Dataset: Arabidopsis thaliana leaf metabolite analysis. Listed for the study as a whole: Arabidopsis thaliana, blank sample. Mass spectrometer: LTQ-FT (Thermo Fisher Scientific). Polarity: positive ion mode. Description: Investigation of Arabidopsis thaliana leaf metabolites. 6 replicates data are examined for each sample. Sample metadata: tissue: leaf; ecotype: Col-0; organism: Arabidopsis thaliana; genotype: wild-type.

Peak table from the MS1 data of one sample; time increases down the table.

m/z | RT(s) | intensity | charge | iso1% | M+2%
379.039 | 2911 | 8.3e3 | - | - | -
376.042 | 2912 | 7.2e3 | - | - | -
645.436 | 2914 | 3.4e4 | 1 | 47 | -
891.441 | 2914 | 1.7e4 | - | - | -
1415.762 | 2914 | 1.6e4 | - | - | -
881.413 | 2916 | 1.6e4 | - | - | -
609.264 | 2916 | 7.8e3 | - | - | -
846.449 | 2918 | 1.3e4 | - | - | -
1416.763 | 2918 | 2.1e4 | - | - | -
829.442 | 2921 | 1.2e4 | - | - | -
845.445 | 2922 | 3.1e4 | - | - | -
1184.517 | 2922 | 1.9e4 | - | - | -
1214.159 | 2923 | 1.4e4 | - | - | -
858.469 | 2924 | 1.8e4 | - | - | -
1041.663 | 2924 | 1.6e4 | - | - | -
807.489 | 2925 | 2.5e4 | - | - | -
857.466 | 2927 | 3.0e4 | - | - | -
613.410 | 2927 | 1.7e4 | - | - | -
271.188 | 2928 | 2.1e4 | - | - | -
236.184 | 2929 | 3.7e4 | - | - | -
1081.610 | 2933 | 1.2e4 | - | - | -
1253.529 | 2935 | 1.8e4 | - | - | -
311.001 | 2938 | 1.7e4 | - | - | -
799.460 | 2938 | 1.7e4 | - | - | -
271.188 | 2942 | 2.1e4 | - | - | -
609.291 | 2943 | 1.1e4 | - | - | -
1081.611 | 2944 | 1.3e4 | - | - | -
824.515 | 2945 | 2.0e4 | - | - | -
1122.641 | 2945 | 1.0e4 | - | - | -
830.474 | 2946 | 2.6e4 | - | - | -
1124.783 | 2947 | 7.6e3 | - | - | -
307.996 | 2949 | 7.0e3 | - | - | -
309.004 | 2950 | 1.3e4 | - | - | -
1254.538 | 2950 | 1.3e4 | - | - | -
378.039 | 2950 | 7.3e3 | - | - | -
843.487 | 2953 | 3.7e4 | 1 | 53 | -
852.510 | 2953 | 2.9e4 | 1 | 55 | -
873.440 | 2953 | 1.6e4 | - | - | -
838.531 | 2956 | 1.6e4 | - | - | -
377.041 | 2956 | 1.5e4 | - | - | -
271.188 | 2958 | 1.9e4 | - | - | -
376.042 | 2961 | 1.6e4 | - | - | -
309.004 | 2962 | 1.1e4 | - | - | -
1127.688 | 2965 | 1.3e4 | - | - | -
236.184 | 2966 | 3.3e4 | - | - | -
1103.703 | 2967 | 1.6e4 | - | - | -
829.471 | 2971 | 3.2e4 | - | - | -
852.511 | 2974 | 2.1e4 | - | - | -
236.185 | 2974 | 9.8e3 | - | - | -
1121.641 | 2975 | 1.7e4 | - | - | -
857.491 | 2976 | 1.2e4 | - | - | -
953.415 | 2980 | 1.7e4 | - | - | -
1127.690 | 2983 | 1.3e4 | - | - | -
378.039 | 2991 | 9.5e3 | - | - | -
311.001 | 2994 | 1.4e4 | - | - | -
609.290 | 2994 | 1.2e4 | - | - | -
379.038 | 2996 | 1.6e4 | - | - | -
309.993 | 2996 | 8.4e3 | - | - | -
377.041 | 2997 | 1.3e4 | - | - | -
1141.652 | 2998 | 1.0e4 | - | - | -
309.004 | 3001 | 1.5e4 | - | - | -
376.042 | 3001 | 1.2e4 | - | - | -
1081.611 | 3001 | 1.0e4 | - | - | -
1254.534 | 3002 | 1.4e4 | - | - | -
607.265 | 3013 | 2.1e4 | - | - | -
1141.658 | 3013 | 1.3e4 | - | - | -
829.471 | 3016 | 1.9e4 | - | - | -
1123.575 | 3016 | 5.4e3 | - | - | -
1081.608 | 3017 | 1.3e4 | - | - | -
1253.530 | 3019 | 2.2e4 | - | - | -
376.042 | 3026 | 1.2e4 | - | - | -
311.995 | 3028 | 3.1e4 | - | - | -
953.436 | 3031 | 2.1e4 | - | - | -
378.039 | 3031 | 1.3e4 | - | - | -
311.998 | 3032 | 7.2e3 | - | - | -
309.993 | 3034 | 8.8e3 | - | - | -
236.184 | 3038 | 3.4e4 | - | - | -
236.184 | 3041 | 3.7e4 | - | - | -
829.471 | 3044 | 2.0e4 | - | - | -
379.039 | 3047 | 1.7e4 | - | - | -
889.492 | 3048 | 1.7e4 | - | - | -
609.291 | 3048 | 1.5e4 | - | - | -
1127.691 | 3048 | 9.4e3 | - | - | -
307.997 | 3049 | 6.3e3 | - | - | -
377.042 | 3054 | 1.8e4 | - | - | -
309.004 | 3054 | 1.6e4 | - | - | -
376.042 | 3054 | 1.3e4 | - | - | -
376.032 | 3054 | 7.6e3 | - | - | -
607.265 | 3055 | 1.6e4 | - | - | -
1081.610 | 3061 | 1.5e4 | - | - | -
1123.768 | 3062 | 8.2e3 | - | - | -
311.995 | 3063 | 3.0e4 | - | - | -
421.224 | 3066 | 3.8e4 | - | - | -
877.418 | 3066 | 3.8e4 | 1 | 61 | -
1212.160 | 3066 | 2.7e4 | - | - | -
1224.213 | 3066 | 2.5e4 | 2 | 86 | -
888.450 | 3066 | 1.7e4 | - | - | -
1118.722 | 3068 | 3.4e4 | - | - | -
822.468 | 3068 | 2.7e4 | 2 | 83 | -
1412.687 | 3068 | 9.6e3 | - | - | -
